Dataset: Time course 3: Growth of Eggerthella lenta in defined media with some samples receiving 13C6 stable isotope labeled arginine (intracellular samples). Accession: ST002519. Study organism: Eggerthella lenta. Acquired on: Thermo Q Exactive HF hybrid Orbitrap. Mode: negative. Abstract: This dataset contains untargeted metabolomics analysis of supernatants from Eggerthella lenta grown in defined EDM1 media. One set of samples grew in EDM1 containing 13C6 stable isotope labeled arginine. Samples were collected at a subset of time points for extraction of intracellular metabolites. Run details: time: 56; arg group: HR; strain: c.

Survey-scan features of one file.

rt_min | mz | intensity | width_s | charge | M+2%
6.65 | 287.8114 | 5.9e4 | 6 | - | -
6.65 | 142.9729 | 4.9e4 | 4 | - | -
6.65 | 302.3792 | 3.9e4 | 10 | - | -
6.65 | 78.9591 | 3.3e4 | 7 | - | -
6.65 | 125.8755 | 3.1e4 | 5 | - | -
6.66 | 177.8368 | 1.2e5 | 7 | - | -
6.66 | 178.8339 | 1.0e5 | 6 | - | -
6.66 | 132.9463 | 9.9e4 | 7 | - | -
6.66 | 197.0263 | 6.8e4 | 7 | - | -
6.66 | 73.0295 | 6.3e4 | 12 | - | -
6.66 | 195.0411 | 6.0e4 | 7 | - | -
6.66 | 196.5856 | 5.8e4 | 7 | - | -
6.66 | 148.0438 | 4.0e4 | 104 | - | -
6.66 | 262.8130 | 3.2e4 | 5 | - | -
6.66 | 210.8343 | 3.1e4 | 8 | - | -
6.66 | 199.7946 | 1.9e5 | 7 | - | -
6.66 | 223.9001 | 4.2e4 | 11 | - | -
6.66 | 83.9810 | 3.1e4 | 3 | - | -
6.66 | 96.9602 | 3.0e4 | 3 | - | -
6.67 | 169.8341 | 3.6e4 | 8 | - | -
6.68 | 181.8376 | 2.1e5 | 10 | - | -
6.68 | 121.9046 | 1.7e5 | 9 | - | -
6.68 | 206.8398 | 1.0e5 | 6 | - | -
6.68 | 168.8322 | 8.6e4 | 5 | - | -
6.68 | 198.5945 | 6.4e4 | 7 | - | -
6.68 | 152.8838 | 3.4e4 | 4 | - | -
6.68 | 165.0558 | 3.0e4 | 15 | - | -
6.69 | 192.0668 | 1.8e5 | 35 | - | -
6.69 | 89.0245 | 1.5e5 | 10 | - | -
6.69 | 166.8361 | 1.5e5 | 6 | - | -
6.69 | 165.8440 | 1.4e5 | 9 | - | -
6.69 | 114.9341 | 1.1e5 | 8 | - | -
6.69 | 154.9283 | 6.6e4 | 3 | - | -
6.69 | 133.0668 | 6.3e4 | 29 | - | -
6.69 | 118.9267 | 6.0e4 | 4 | - | -
6.69 | 205.8918 | 5.8e4 | 5 | - | -
6.69 | 129.0194 | 5.5e4 | 11 | - | -
6.69 | 87.0088 | 4.1e4 | 35 | - | -
6.69 | 161.0457 | 3.0e4 | 8 | - | -
6.70 | 197.7909 | 6.7e4 | 4 | - | -
6.70 | 195.7943 | 5.0e4 | 4 | - | -
6.71 | 409.6565 | 1.8e5 | 4 | - | -
6.71 | 199.7558 | 1.5e5 | 4 | - | -
6.71 | 417.6445 | 1.1e5 | 4 | - | -
6.71 | 176.8843 | 3.4e4 | 4 | - | -
6.71 | 88.0041 | 3.2e4 | 6 | - | -
6.71 | 191.8582 | 3.0e4 | 4 | - | -
6.72 | 102.0197 | 2.0e5 | 36 | - | -
6.72 | 211.8310 | 1.8e5 | 6 | - | -
6.72 | 98.0248 | 1.2e5 | 67 | - | -
6.72 | 138.8816 | 1.0e5 | 6 | - | -
6.72 | 208.8372 | 9.8e4 | 9 | - | -
6.72 | 440.6614 | 8.7e4 | 4 | - | -
6.72 | 219.8627 | 8.5e4 | 4 | - | -
6.72 | 129.8673 | 7.2e4 | 10 | - | -
6.72 | 118.0227 | 6.7e4 | 13 | - | -
6.72 | 217.8541 | 5.9e4 | 4 | - | -
6.72 | 473.7065 | 5.6e4 | 4 | - | -
6.72 | 172.0980 | 4.6e4 | 7 | - | -
6.72 | 178.0509 | 4.1e4 | 5 | - | -
6.72 | 131.0349 | 2.9e4 | 9 | - | -
6.72 | 189.8618 | 2.9e4 | 4 | - | -
6.73 | 437.6878 | 1.4e5 | 4 | - | -
6.73 | 164.8975 | 1.0e5 | 8 | - | -
6.73 | 445.6757 | 9.9e4 | 4 | - | -
6.73 | 183.8346 | 6.9e4 | 12 | - | -
6.73 | 187.8611 | 5.9e4 | 5 | - | -
6.73 | 99.0089 | 5.3e4 | 21 | - | -
6.73 | 128.8781 | 4.9e4 | 6 | - | -
6.73 | 246.8477 | 3.7e4 | 3 | - | -
6.73 | 196.8950 | 3.2e4 | 6 | - | -
6.73 | 145.0507 | 2.9e4 | 8 | - | -
6.73 | 259.8970 | 2.8e4 | 3 | - | -
6.73 | 94.9807 | 2.7e4 | 4 | - | -
6.73 | 203.1039 | 2.5e4 | 22 | - | -
6.74 | 467.7160 | 1.6e5 | 4 | - | -
6.74 | 469.7130 | 1.6e5 | 4 | - | -
6.74 | 471.7100 | 1.1e5 | 4 | - | -
6.74 | 438.6642 | 7.3e4 | 5 | - | -
6.74 | 465.7192 | 6.8e4 | 4 | - | -
6.74 | 174.8872 | 6.1e4 | 4 | - | -
6.74 | 442.6579 | 6.0e4 | 4 | - | -
6.74 | 186.8655 | 4.3e4 | 7 | - | -
6.74 | 189.8580 | 3.0e4 | 6 | - | -
6.74 | 272.7681 | 2.7e4 | 3 | - | -
6.74 | 222.8425 | 2.6e4 | 3 | - | -
6.75 | 279.7673 | 1.7e5 | 4 | - | -
6.75 | 277.7702 | 1.5e5 | 4 | - | -
6.75 | 241.7934 | 1.1e5 | 2 | - | -
6.75 | 140.8786 | 7.6e4 | 7 | - | -
6.75 | 255.7507 | 5.8e4 | 4 | - | -
6.75 | 253.7941 | 5.6e4 | 3 | - | -
6.75 | 287.8113 | 4.6e4 | 2 | - | -
6.75 | 161.9030 | 4.4e4 | 8 | - | -
6.75 | 255.7917 | 4.3e4 | 3 | - | -
6.75 | 184.8766 | 3.1e4 | 3 | - | -
6.76 | 317.8305 | 1.5e5 | 2 | - | -
6.76 | 169.8340 | 1.1e5 | 3 | - | -
6.76 | 167.8368 | 1.1e5 | 2 | - | -
6.76 | 215.8769 | 9.7e4 | 4 | - | -
6.76 | 192.9003 | 9.7e4 | 4 | - | -
6.76 | 200.8589 | 8.5e4 | 3 | - | -
6.76 | 234.8200 | 8.5e4 | 2 | - | -
6.76 | 180.8998 | 7.8e4 | 4 | - | -
6.76 | 120.9077 | 7.2e4 | 5 | - | -
6.76 | 171.8316 | 7.0e4 | 2 | - | -
6.76 | 199.8509 | 7.0e4 | 4 | - | -
6.76 | 269.8451 | 6.2e4 | 3 | - | -
6.76 | 257.8936 | 5.5e4 | 5 | - | -
6.76 | 275.8800 | 4.4e4 | 3 | - | -
6.76 | 166.8946 | 4.2e4 | 5 | - | -
6.76 | 220.8454 | 4.2e4 | 4 | - | -
6.76 | 298.8693 | 3.7e4 | 3 | - | -
6.76 | 96.9602 | 2.4e4 | 14 | - | -
6.76 | 207.9313 | 2.3e4 | 5 | - | -
6.76 | 122.9049 | 2.2e4 | 3 | - | -
6.77 | 129.9364 | 1.9e5 | 5 | - | -
6.77 | 102.9320 | 1.5e5 | 4 | - | -
6.77 | 108.9020 | 1.0e5 | 3 | - | -
6.77 | 132.9003 | 9.7e4 | 12 | - | -
6.77 | 194.9059 | 9.1e4 | 3 | - | -
6.77 | 177.9031 | 8.6e4 | 3 | - | -
6.77 | 225.8976 | 8.0e4 | 4 | - | -
6.77 | 174.9262 | 5.9e4 | 6 | - | -
6.77 | 187.9419 | 5.0e4 | 4 | - | -
6.77 | 160.9355 | 4.2e4 | 5 | - | -
6.77 | 171.9319 | 3.0e4 | 5 | - | -
6.77 | 130.9366 | 2.5e4 | 3 | - | -
6.77 | 175.9245 | 2.2e4 | 5 | - | -
6.79 | 142.9290 | 2.0e5 | 4 | - | -
6.79 | 117.9191 | 2.0e5 | 4 | - | -
6.79 | 287.0442 | 1.8e5 | 3 | 1 | -
6.79 | 203.0827 | 1.1e5 | 3 | - | -
6.79 | 68.9958 | 6.2e4 | 12 | - | -
6.79 | 105.9895 | 5.9e4 | 4 | - | -
6.79 | 165.0225 | 3.8e4 | 10 | - | -
6.79 | 120.9278 | 2.9e4 | 8 | - | -
6.80 | 286.8540 | 4.1e4 | 2 | - | -
6.80 | 370.8151 | 3.5e4 | 3 | - | -
6.80 | 200.8901 | 2.7e4 | 3 | - | -
6.80 | 454.7766 | 2.5e4 | 2 | - | -
6.80 | 288.8513 | 2.5e4 | 2 | - | -
6.80 | 372.8129 | 2.0e4 | 3 | - | -
6.81 | 248.0332 | 8.0e4 | 3 | - | -
6.81 | 415.9563 | 2.4e4 | 2 | - | -
6.82 | 115.8990 | 4.6e4 | 7 | - | -
6.83 | 132.9235 | 8.6e4 | 7 | - | -
6.83 | 378.2038 | 4.5e4 | 4 | 1 | -
6.84 | 202.9291 | 8.1e4 | 4 | - | -
6.84 | 759.6700 | 3.8e4 | 6 | - | -
6.84 | 129.3729 | 3.1e4 | 5 | - | -
6.84 | 844.6314 | 2.4e4 | 6 | - | -
6.84 | 158.9391 | 2.3e4 | 3 | - | -
6.84 | 130.9292 | 2.1e4 | 6 | - | -
6.84 | 384.8401 | 2.1e4 | 8 | - | -
6.84 | 636.7257 | 1.6e4 | 7 | - | -
6.85 | 800.6524 | 6.8e4 | 6 | 1 | 82
6.85 | 130.9851 | 3.8e4 | 6 | - | -
6.85 | 300.8786 | 2.0e4 | 3 | - | -
6.85 | 468.8022 | 1.8e4 | 9 | - | -
6.85 | 156.0125 | 1.6e4 | 22 | - | -
6.87 | 548.7672 | 1.9e5 | 10 | 1 | 47
6.87 | 632.7290 | 1.1e5 | 9 | 1 | 52
6.87 | 716.6906 | 8.6e4 | 8 | 1 | 62
6.87 | 128.5479 | 2.8e4 | 5 | - | -
6.87 | 130.9315 | 2.8e4 | 3 | - | -
6.87 | 132.9619 | 2.3e4 | 3 | - | -
6.87 | 758.6707 | 2.1e4 | 6 | - | -
6.87 | 123.0088 | 1.6e4 | 15 | - | -
6.87 | 888.6108 | 1.5e4 | 6 | - | -
6.88 | 884.6138 | 4.2e4 | 6 | 1 | 71
6.88 | 552.7637 | 2.1e4 | 9 | - | -
6.88 | 760.6694 | 1.9e4 | 5 | - | -
6.89 | 843.6316 | 2.2e4 | 6 | - | -
6.91 | 91.0004 | 2.0e4 | 10 | - | -
6.94 | 360.0993 | 1.1e5 | 3 | 1 | -
6.94 | 214.0489 | 7.5e4 | 4 | - | -
6.94 | 275.0101 | 5.3e4 | 4 | - | -
6.94 | 538.7382 | 1.7e4 | 5 | - | -
6.94 | 313.9745 | 1.4e4 | 3 | - | -
6.94 | 103.9203 | 1.3e4 | 4 | - | -
6.95 | 406.1048 | 2.0e5 | 4 | 1 | -
6.95 | 186.0228 | 9.6e4 | 4 | - | -
6.95 | 213.0100 | 8.3e4 | 4 | - | -
6.95 | 286.8538 | 3.8e4 | 8 | - | -
6.95 | 321.0155 | 3.6e4 | 4 | - | -
6.95 | 165.0226 | 3.4e4 | 9 | - | -
6.95 | 288.8512 | 2.3e4 | 8 | - | -
6.95 | 454.7764 | 2.3e4 | 8 | - | -
6.95 | 231.0126 | 1.8e4 | 4 | - | -
6.95 | 299.1380 | 1.7e4 | 3 | - | -
6.95 | 540.7358 | 1.6e4 | 5 | - | -
6.95 | 128.0718 | 1.4e4 | 10 | - | -
6.96 | 370.8153 | 3.6e4 | 9 | - | -
6.96 | 90.9995 | 1.7e4 | 6 | - | -
6.96 | 456.7745 | 1.5e4 | 8 | - | -
6.96 | 490.7304 | 1.4e4 | 10 | - | -
6.98 | 132.0125 | 6.4e4 | 14 | - | -
6.98 | 134.8946 | 6.3e4 | 3 | - | -
6.98 | 372.8127 | 2.2e4 | 9 | - | -
